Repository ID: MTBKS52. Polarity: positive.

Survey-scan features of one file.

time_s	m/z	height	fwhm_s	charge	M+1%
100	189.038	8.1e0	4	-	-
101	158.962	4.1e1	10	-	-
101	211.968	1.9e1	5	-	-
101	114.978	1.3e1	2	-	-
102	130.047	3.1e1	4	-	-
102	261.058	1.2e1	4	-	-
102	102.093	2.1e1	6	-	-
102	117.936	1.6e1	9	-	-
102	256.126	1.5e1	5	-	-
102	215.943	9.1e0	3	-	-
102	245.002	7.1e0	3	-	-
103	153.039	1.1e1	3	-	-
104	275.999	8.1e0	7	-	-
104	129.006	6.4e0	5	-	-
105	155.001	2.2e1	4	-	-
105	127.040	1.2e1	4	-	-
105	187.102	7.1e0	4	-	-
106	115.038	9.1e0	2	-	-
106	170.082	1.6e1	4	-	-
107	111.971	7.1e0	5	-	-
107	114.977	8.1e0	4	-	-
108	278.566	9.1e0	3	-	-
108	323.081	4.8e1	4	-	-
108	130.051	4.5e1	4	-	-
108	696.076	2.3e1	4	-	-
108	313.571	2.3e1	3	-	-
108	290.566	1.0e1	4	-	-
109	117.940	1.6e1	5	-	-
109	351.093	9.1e0	4	-	-
110	333.130	2.5e1	3	-	-
110	267.050	8.1e0	7	-	-
110	143.035	7.1e0	3	-	-
111	143.959	1.4e1	6	-	-
112	186.959	1.8e1	9	-	-
112	145.014	7.1e0	3	-	-
112	355.075	4.0e1	4	-	-
112	269.559	1.0e1	4	-	-
113	119.048	4.1e1	4	-	-
113	241.156	2.9e1	7	-	-
113	298.562	2.7e1	4	-	-
